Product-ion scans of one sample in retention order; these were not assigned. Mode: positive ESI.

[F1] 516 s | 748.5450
746.6157  0.097
693.4361  0.082
692.4993  0.224
569.4534  0.136
568.5138  0.331
387.2834  0.120
385.2748  0.438
364.2608  0.104
184.0713  1.000
89.0567  0.110

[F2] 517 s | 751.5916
693.5016  0.148
693.4582  0.115
692.5001  0.302
569.5103  0.119
568.5035  0.386
385.2701  0.268
364.2670  0.073
184.0714  1.000
133.0837  0.082
86.0928  0.082

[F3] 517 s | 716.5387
577.5100  0.126
576.5067  0.330
575.5033  1.000
235.1595  0.044
191.1290  0.048
184.0710  0.342
133.0840  0.050
89.0564  0.121
85.1013  0.054

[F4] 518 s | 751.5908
693.5028  0.146
693.4472  0.068
692.4988  0.302
569.5095  0.085
568.5035  0.182
386.2767  0.068
385.2706  0.120
184.0712  1.000
146.9799  0.072
133.0841  0.051

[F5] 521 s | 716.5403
577.5109  0.073
576.5037  0.355
575.5033  1.000
337.2700  0.052
313.2710  0.072
263.2373  0.074
239.2357  0.065
184.0712  0.380
89.0583  0.057

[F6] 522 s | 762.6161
760.5866  0.055
625.5215  0.129
185.0758  0.134
184.0724  1.000

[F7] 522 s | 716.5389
577.5227  0.082
576.5088  0.382
575.5036  1.000
337.2741  0.067
306.2728  0.065
263.2396  0.058
239.2357  0.064
184.0706  0.291
133.0835  0.055
81.0663  0.055

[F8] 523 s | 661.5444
185.0748  0.107
184.0715  1.000
147.1008  0.043
133.0810  0.062
89.0590  0.113

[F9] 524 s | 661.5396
659.4702  0.108
659.4083  0.072
607.3983  0.057
539.3525  0.065
185.0723  0.087
184.0721  1.000
145.1182  0.058
133.0880  0.141
103.0743  0.074
89.0575  0.060

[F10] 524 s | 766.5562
626.5287  0.268
625.5179  0.339
542.4868  0.088
361.2729  0.070
339.2854  0.118
185.0742  0.130
184.0725  1.000
146.9781  0.067
133.0848  0.130
89.0577  0.079

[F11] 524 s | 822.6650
764.5807  0.079
762.5822  0.127
752.5706  0.122
751.5907  0.105
641.6144  0.066
638.5874  0.057
185.0756  0.097
184.0722  1.000
146.9807  0.067
86.0958  0.077

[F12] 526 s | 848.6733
848.6646  0.162
778.5428  0.152
769.5135  0.056
726.5609  0.056
725.5663  0.107
533.9907  0.060
305.9718  0.120
185.0723  0.123
184.0722  1.000
86.0949  0.063

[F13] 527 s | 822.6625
822.6599  0.095
769.4837  0.074
764.6076  0.123
762.5750  0.107
752.5977  0.121
751.5500  0.106
692.4968  0.075
638.5886  0.087
184.0717  1.000
146.9769  0.083

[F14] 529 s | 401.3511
264.2680  0.168
198.9694  0.076
184.0719  1.000
124.9987  0.304
107.0830  0.080
104.1036  0.161
98.9831  0.074
86.0946  0.409
82.0631  0.114
80.9471  0.102

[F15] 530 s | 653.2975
599.2238  0.151
598.2310  0.276
597.2187  1.000
542.1592  0.081
541.1547  0.537
409.0639  0.440
329.0977  0.104
147.1138  0.098
133.0876  0.069
99.0247  0.092

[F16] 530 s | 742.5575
704.4781  0.093
703.4637  0.203
603.5281  0.099
602.5198  0.440
601.5181  1.000
599.5047  0.079
598.4910  0.080
184.0710  0.566
164.0075  0.132
133.0849  0.100

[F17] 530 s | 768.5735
626.5238  0.096
625.5209  0.241
341.3051  0.054
184.0714  1.000
133.0840  0.045
89.0556  0.046

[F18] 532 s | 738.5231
738.5246  0.103
602.5185  0.205
601.5188  1.000
600.5516  0.076
599.5060  0.171
597.4874  0.192
184.0712  0.289
158.0914  0.155
133.0861  0.109
120.9627  0.114

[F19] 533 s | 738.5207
738.5115  0.145
695.4569  0.125
602.5242  0.253
601.5206  1.000
598.4855  0.102
191.1311  0.112
184.0731  0.166
164.0064  0.135
133.0833  0.129
89.0573  0.104

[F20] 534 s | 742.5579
704.4772  0.069
703.4736  0.213
603.5201  0.087
602.5217  0.393
601.5183  1.000
306.2815  0.066
184.0717  0.579
164.0083  0.078
133.0847  0.062
89.0581  0.060

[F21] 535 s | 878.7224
878.7117  0.104
876.6750  0.057
823.6580  0.052
809.6595  0.078
751.5660  0.167
750.5790  0.063
191.1261  0.063
185.0753  0.151
184.0707  1.000
101.0590  0.066

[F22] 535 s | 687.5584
685.4435  0.064
651.2191  0.098
331.1003  0.081
257.1284  0.064
185.0723  0.150
184.0722  1.000
177.1109  0.063
133.0853  0.125
103.0723  0.074
89.0576  0.059

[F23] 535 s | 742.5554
703.4663  0.268
605.5013  0.098
603.5273  0.158
602.5245  0.493
601.5184  1.000
599.5109  0.078
191.1254  0.072
184.0724  0.619
164.0073  0.121
133.0837  0.090

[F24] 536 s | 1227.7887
1209.7517  0.123
1024.6885  0.197
1007.6734  0.238
1006.6763  0.240
690.2477  0.158
539.5217  0.169
538.5190  0.385
521.5148  0.232
520.5080  1.000
204.0854  0.854

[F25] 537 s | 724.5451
667.4877  0.050
666.4824  0.107
583.5109  0.052
542.4899  0.120
364.2616  0.129
362.2761  0.152
361.2718  0.508
279.2678  0.075
203.1776  0.049
184.0719  1.000

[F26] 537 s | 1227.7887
1209.7606  0.117
1024.6699  0.112
1006.6719  0.256
844.6107  0.138
690.2427  0.200
539.5193  0.218
538.5228  0.429
521.5093  0.221
520.5095  1.000
204.0867  0.623

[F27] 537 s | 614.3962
446.2299  0.636
337.2353  0.545
330.2400  0.773
329.2381  1.000
138.0551  0.691

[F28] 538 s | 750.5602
747.5035  0.097
704.4749  0.075
692.4977  0.228
610.5266  0.187
609.5223  0.235
390.2753  0.315
387.2869  0.216
362.2739  0.191
361.2715  0.568
184.0715  1.000

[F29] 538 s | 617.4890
615.4640  0.709
558.0148  0.252
540.0050  1.000
477.9885  0.384
475.9887  0.239
413.9802  0.185
393.9672  0.335
339.2505  0.183
337.2334  0.303
264.2666  0.559

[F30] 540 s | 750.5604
692.5013  0.256
610.5189  0.122
609.5197  0.235
568.5024  0.152
390.2726  0.255
388.2942  0.149
387.2878  0.213
362.2812  0.182
361.2720  0.955
184.0721  1.000

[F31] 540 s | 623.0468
619.4906  0.093
558.0185  0.286
541.0155  0.130
540.0065  1.000
477.9888  0.484
475.9934  0.184
455.9860  0.234
415.9752  0.076
393.9682  0.123
331.9549  0.077

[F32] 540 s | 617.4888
615.4568  0.210
558.0135  0.241
540.0060  1.000
477.9912  0.362
475.9958  0.211
455.9915  0.233
393.9737  0.176
339.2493  0.191
337.2355  0.264
264.2659  0.257

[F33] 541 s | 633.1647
373.0953  0.276
357.0695  1.000
356.0720  0.412
355.0640  0.512
299.0598  0.395
285.0088  0.296
281.0511  0.465
225.0658  0.266
223.0639  0.502
89.0583  0.512

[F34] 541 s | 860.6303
843.6102  0.093
842.5995  0.179
804.5541  0.197
520.5015  0.117
519.4976  0.641
518.4907  1.000
500.4763  0.291
263.2571  0.222
262.2515  0.938
184.0705  0.153

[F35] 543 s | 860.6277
860.6270  0.115
842.6045  0.267
805.5638  0.181
804.5567  0.320
519.4949  0.331
518.4929  1.000
500.4814  0.237
281.2612  0.093
262.2533  0.524
184.0729  0.420

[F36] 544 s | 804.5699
746.4850  0.040
745.4790  0.085
621.4846  0.080
185.0745  0.091
184.0719  1.000
146.9812  0.069

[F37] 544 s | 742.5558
703.4692  0.242
680.4985  0.146
603.5352  0.151
602.5206  0.769
601.5182  1.000
184.0711  0.835
177.1069  0.114
164.0061  0.125
145.1204  0.127
89.0578  0.115

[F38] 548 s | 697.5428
694.6146  0.074
661.4423  0.109
640.4590  0.104
639.4539  0.433
638.4530  0.962
515.4647  0.329
514.4585  1.000
184.0725  0.911
146.9808  0.238
89.0591  0.098

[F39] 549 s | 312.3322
163.1457  0.357
116.1078  0.467
102.0898  0.804
97.0675  0.352
91.0542  0.382
88.0749  1.000
80.9471  0.347
74.0559  0.639
72.0439  0.332
69.0694  0.875

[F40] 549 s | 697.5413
640.4648  0.121
639.4560  0.393
638.4515  0.925
516.4618  0.114
515.4590  0.365
514.4612  1.000
184.0719  0.562
146.9807  0.277
133.0847  0.061
86.0958  0.084

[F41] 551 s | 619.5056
617.4769  0.451
558.0142  0.259
540.0038  1.000
477.9900  0.421
475.9943  0.253
455.9879  0.153
415.9740  0.130
393.9698  0.125
339.2457  0.239
337.2365  0.173

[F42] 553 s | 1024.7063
1006.6691  0.156
845.6231  0.048
844.6140  0.089
682.5770  0.048
538.5209  0.107
521.5115  0.391
520.5078  1.000
503.5036  0.047
502.4998  0.115
264.2673  0.157

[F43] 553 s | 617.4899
558.0127  0.492
540.0034  1.000
477.9846  0.323
475.9965  0.225
455.9908  0.147
415.9745  0.271
413.9803  0.213
393.9728  0.207
339.2479  0.595
337.2324  0.573

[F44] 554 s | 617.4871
558.0138  0.352
540.0040  1.000
477.9874  0.297
475.9947  0.141
457.9920  0.138
455.9821  0.225
340.2493  0.136
339.2489  0.970
338.2355  0.199
337.2329  0.414

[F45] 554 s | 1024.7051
1007.6622  0.098
1006.6752  0.171
844.6160  0.089
828.5490  0.079
539.5227  0.073
538.5179  0.085
521.5145  0.318
520.5094  1.000
502.4994  0.136
264.2656  0.215

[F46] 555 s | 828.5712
771.4822  0.063
770.4825  0.328
769.4773  0.560
646.4875  0.266
645.4844  0.526
623.5049  0.068
305.9756  0.057
184.0719  1.000
146.9807  0.144
86.0962  0.078

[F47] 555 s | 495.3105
180.9594  0.950
177.0881  1.000

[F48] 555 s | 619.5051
617.4762  0.404
558.0146  0.286
540.0065  1.000
477.9886  0.401
475.9912  0.195
455.9880  0.160
415.9698  0.132
393.9678  0.125
340.2561  0.094
339.2471  0.551

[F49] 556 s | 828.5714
771.4885  0.085
770.4792  0.305
769.4774  0.750
647.4914  0.072
646.4892  0.361
645.4849  0.709
623.5000  0.127
184.0718  1.000
146.9793  0.159
86.0948  0.123

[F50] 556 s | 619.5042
617.4755  0.632
558.0172  0.209
541.0066  0.124
540.0053  0.823
477.9894  0.236
475.9939  0.148
413.9815  0.085
340.2526  0.268
339.2494  1.000
337.2352  0.170

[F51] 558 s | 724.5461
668.4926  0.106
666.4819  0.140
663.4598  0.073
586.5343  0.096
585.5239  0.258
542.4973  0.142
362.2760  0.131
361.2730  0.323
184.0719  1.000
86.0935  0.072

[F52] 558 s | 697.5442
663.4582  0.059
661.4373  0.060
639.4635  0.116
638.4471  0.170
515.4649  0.080
514.4564  0.224
360.3217  0.190
337.2786  0.117
184.0718  1.000
89.0592  0.113

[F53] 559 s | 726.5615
723.5416  0.089
668.4981  0.061
666.4779  0.067
664.4697  0.048
586.5323  0.074
585.5234  0.104
540.4758  0.054
364.2584  0.049
361.2737  0.155
184.0719  1.000

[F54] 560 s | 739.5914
681.4901  0.041
680.4987  0.134
602.5218  0.047
601.5184  0.205
556.5098  0.122
184.0712  1.000
147.1007  0.044

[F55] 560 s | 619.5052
617.4755  0.167
558.0144  0.240
540.0051  0.687
477.9874  0.219
475.9951  0.146
455.9890  0.181
413.9784  0.096
340.2557  0.246
339.2490  1.000
337.2346  0.163

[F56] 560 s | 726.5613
723.5448  0.095
665.4681  0.098
664.4720  0.151
586.5333  0.099
585.5228  0.274
542.4851  0.079
541.4752  0.104
540.4728  0.184
361.2710  0.103
184.0719  1.000

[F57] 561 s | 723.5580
668.5099  0.200
666.4824  0.259
665.4692  0.289
664.4666  1.000
585.5223  0.781
541.4750  0.415
540.4768  0.980
361.2713  0.374
184.0715  0.884
146.9796  0.182

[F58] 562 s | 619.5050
617.4744  0.175
558.0154  0.371
540.0073  1.000
477.9906  0.263
475.9913  0.108
455.9870  0.138
393.9701  0.130
340.2534  0.201
339.2490  0.992
337.2365  0.178

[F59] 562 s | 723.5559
666.4788  0.251
665.4676  0.413
664.4696  1.000
586.5242  0.253
585.5248  0.501
541.4787  0.498
540.4747  0.905
184.0708  0.276
146.9798  0.169
86.0957  0.141

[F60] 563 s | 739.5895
681.5106  0.046
680.5069  0.091
602.5264  0.044
601.5203  0.112
556.5086  0.150
361.2704  0.065
185.0764  0.050
184.0716  1.000

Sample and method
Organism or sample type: Homo sapiens
Mass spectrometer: maXis
Clinical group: inflammatory bowel disease
Material: blood serum
Project: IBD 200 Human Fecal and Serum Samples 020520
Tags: human, fecal, IBD
MassIVE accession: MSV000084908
